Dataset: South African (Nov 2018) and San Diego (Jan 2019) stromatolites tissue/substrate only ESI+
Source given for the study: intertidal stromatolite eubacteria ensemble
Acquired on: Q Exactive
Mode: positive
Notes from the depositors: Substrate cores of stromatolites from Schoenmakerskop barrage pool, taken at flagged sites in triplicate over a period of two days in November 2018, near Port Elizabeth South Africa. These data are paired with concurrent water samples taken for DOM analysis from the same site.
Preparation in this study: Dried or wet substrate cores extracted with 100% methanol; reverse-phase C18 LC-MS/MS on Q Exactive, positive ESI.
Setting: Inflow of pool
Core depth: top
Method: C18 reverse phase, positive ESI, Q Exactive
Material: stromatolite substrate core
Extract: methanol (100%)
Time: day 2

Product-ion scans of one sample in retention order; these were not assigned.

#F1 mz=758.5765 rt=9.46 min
86.0966 109
104.1068 11
124.9997 53
176.9578 11
184.0734 999
190.1730 12
239.0193 11
357.9875 11
382.4619 12
533.0188 13
671.5214 191
684.5577 26

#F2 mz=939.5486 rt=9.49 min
496.1759 16
497.1826 151
524.1671 36
556.1957 999
557.2037 12
569.2039 78
574.2068 18
587.2137 25
597.2020 27
629.2248 627
661.2492 51

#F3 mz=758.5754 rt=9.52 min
86.0965 102
98.9847 16
104.1067 12
125.0001 35
182.9095 12
184.0733 999
275.7648 13
287.2960 15
500.9752 13
556.1479 14
571.2804 15
606.3309 17
609.3173 14
671.5255 156
671.8538 15
684.5507 28

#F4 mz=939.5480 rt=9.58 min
496.1741 16
497.1819 160
524.1658 28
556.1953 999
557.2029 12
569.2033 61
574.2018 15
587.2159 21
597.2047 22
629.2242 684
661.2507 40

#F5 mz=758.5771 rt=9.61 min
86.0966 103
113.0602 15
125.0000 39
184.0733 999
522.0361 15
550.5150 23
671.5219 168
684.5491 31
758.5878 94

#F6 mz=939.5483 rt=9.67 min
119.9837 10
496.1776 12
497.1823 156
524.1678 17
556.1956 999
557.2023 17
569.2050 56
574.2078 13
587.2109 22
597.2115 12
629.2245 697
661.2509 85
697.0062 11
732.1437 10

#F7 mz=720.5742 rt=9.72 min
85.0287 48
184.0732 335
196.0136 43
240.2431 40
377.2692 65
633.5063 999
646.5385 211
658.4481 41
720.5740 510

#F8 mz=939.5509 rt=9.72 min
185.9496 19
408.3148 17
419.0392 18
459.2361 19
497.1820 136
556.1955 999
569.2062 47
574.2054 21
587.2071 24
629.2242 633
661.2512 59

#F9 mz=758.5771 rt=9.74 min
86.0966 109
95.0854 25
111.1170 17
113.0597 26
125.0000 36
135.1178 21
137.9915 18
184.0733 999
244.2281 23
306.3154 54
324.3262 54
342.1609 20
357.8093 24
532.5101 24
550.5206 171
671.5168 122
684.5519 30
758.5876 90

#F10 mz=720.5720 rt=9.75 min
85.0286 58
109.8616 56
113.0597 42
115.0960 41
138.1193 45
140.0685 49
144.1620 50
184.0736 400
342.3657 43
373.6807 49
633.5064 999
646.5372 192
687.0090 50
720.5728 619

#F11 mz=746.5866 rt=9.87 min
86.0967 81
113.0602 29
124.9999 60
184.0733 999
185.9150 33
273.0249 28
336.9642 34
341.8979 28
460.4037 72
659.5221 458
672.5562 100
746.5953 313

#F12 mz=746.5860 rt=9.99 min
86.0966 112
128.1647 41
184.0736 999
250.1507 40
266.1461 44
284.2948 49
378.3280 46
460.4007 152
538.5179 55
552.5351 124
659.5228 736
672.5557 140
746.5901 553

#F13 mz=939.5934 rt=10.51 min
75.9111 51
95.0857 67
128.0072 57
405.1384 113
464.1829 65
552.2136 97
629.2333 131
659.3548 107
661.2623 129
683.3616 90
686.9410 67
939.6002 999

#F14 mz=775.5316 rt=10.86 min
85.0283 54
97.0280 62
197.0835 50
201.0773 43
313.2747 50
497.3073 246
519.2931 113
775.5316 999

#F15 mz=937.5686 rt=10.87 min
91.8627 17
282.1374 34
297.1605 58
298.1674 32
360.1718 21
455.2062 17
485.2546 34
501.2480 41
513.2487 26
529.2474 214
544.2325 56
557.2401 159
585.2335 129
589.2632 74
601.2310 31
602.2365 29
617.2610 999
895.5608 124

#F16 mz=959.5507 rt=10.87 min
480.5099 55
487.1729 35
502.2015 111
523.2319 171
527.2051 96
530.1923 60
544.2127 51
545.2162 999
563.2278 212
567.2238 55
589.2056 64
599.2529 150
605.2397 178
607.2214 52
649.1189 37
649.2273 770
681.2510 357
959.5531 369

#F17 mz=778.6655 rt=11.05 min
76.9227 41
124.1101 48
144.1022 171
159.9168 44
236.1492 999
313.9675 49
399.2201 47
429.2295 45
482.3851 209
496.3992 161
500.3952 305
514.4097 298
524.3294 58
742.0092 49
757.2195 50
778.6663 984

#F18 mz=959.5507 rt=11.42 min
80.9290 48
108.9395 64
168.8663 59
445.4148 65
527.2062 120
545.2136 527
577.2401 229
621.2303 999
622.1426 64
649.2261 277
731.3947 61
927.5156 210

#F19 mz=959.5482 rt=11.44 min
93.0670 42
145.0003 44
156.8521 44
158.0582 44
217.1261 41
250.2638 43
275.9836 46
527.2067 73
545.2156 643
558.0446 47
577.2408 179
621.2318 999
649.2250 229
707.4150 45
715.4487 45
927.5202 238

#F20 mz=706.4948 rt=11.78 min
118.0283 34
120.9146 35
182.2054 32
204.0546 33
327.0769 188
364.8044 36
383.1414 298
439.2031 587
495.2664 999
495.3389 50
551.3295 572
607.3918 648
663.4540 387

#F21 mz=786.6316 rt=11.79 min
83.0604 10
85.0285 30
113.0598 45
123.0917 11
124.0870 999
142.1226 23
395.3161 29
408.3445 12
417.2986 91
419.3140 15
430.3288 22
699.5533 719
712.5857 124
786.6207 416

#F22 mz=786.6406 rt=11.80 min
83.0606 12
85.0287 15
113.0600 32
123.0913 12
124.0870 999
395.3164 18
417.2976 61
699.5538 460
712.5866 90

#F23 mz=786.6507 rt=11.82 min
83.0604 14
113.0597 13
123.0915 14
124.0870 999
417.2975 27
699.5532 215
712.5831 38

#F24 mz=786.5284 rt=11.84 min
83.0605 16
85.0285 12
113.0596 15
123.0916 23
124.0870 999
417.2975 25
699.5532 210
712.5859 37

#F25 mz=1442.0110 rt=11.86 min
95.0856 37
141.1104 42
207.1968 45
239.2382 42
367.7908 46
421.9856 40
497.3096 271
498.3129 88
523.3267 117
779.5651 871
780.5681 999
827.7647 51
1089.2865 46
1126.1813 44

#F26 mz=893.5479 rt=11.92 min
98.9173 22
223.2592 20
272.9102 22
275.0132 20
346.3717 22
400.8145 21
481.1873 78
482.1914 90
510.2018 39
539.2417 999
555.2207 44
591.9503 23
614.2347 123
615.2435 254
629.3689 25
893.5496 57

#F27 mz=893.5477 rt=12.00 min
481.1872 87
482.1896 159
510.2021 34
523.2057 11
524.2136 12
538.2327 16
539.2417 999
554.2133 12
555.2211 45
556.2277 12
583.2180 20
614.2382 148
615.2412 365
893.5543 73

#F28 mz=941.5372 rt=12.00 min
126.1036 50
225.8812 58
238.9178 55
462.1797 53
527.2048 999
559.2312 220
581.2408 382
631.2132 107
662.2516 64
663.2427 93
672.2250 65
881.5224 88
941.5291 131

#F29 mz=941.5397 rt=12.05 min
483.2160 15
499.2121 41
500.1969 15
505.2278 15
509.1959 19
527.2054 999
530.1922 16
549.2155 32
559.2320 159
571.1979 20
581.2397 310
587.2264 16
603.2219 45
631.2180 86
663.2446 56
859.5356 67
881.5171 118
941.5386 82

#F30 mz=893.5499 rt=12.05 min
481.1852 66
482.1903 95
510.1999 26
524.2178 11
538.2338 15
539.2421 999
554.2152 14
555.2229 24
583.2191 17
614.2383 115
615.2415 296
893.5502 59

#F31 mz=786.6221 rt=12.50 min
113.0600 66
124.0869 27
144.1005 26
395.3232 33
417.2974 109
430.3309 61
699.5538 999
712.5880 209
753.1354 29
786.6218 650

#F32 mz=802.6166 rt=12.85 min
110.9408 52
122.0574 53
140.0682 650
179.8736 53
372.0555 63
417.2979 290
544.8655 64
600.9396 55
681.5421 999
685.5301 72
715.5493 216
723.5194 56
740.6111 106
802.6215 384

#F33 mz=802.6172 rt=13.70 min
114.0893 54
117.9633 36
140.0682 927
170.1124 41
222.8227 36
377.3048 83
399.2846 53
417.2976 304
510.6789 45
579.6287 41
681.5430 999
685.5374 123
699.5467 44
715.5531 221
740.6161 123
802.6183 528

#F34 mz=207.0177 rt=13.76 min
98.9613 13
115.9641 999
116.9719 57
124.0869 12
133.9746 223
138.9800 12
142.9747 17
148.0867 33
149.0712 24
156.9906 48
165.1136 48
165.9910 98
166.0974 16
184.0016 126
189.1135 14
190.0978 26
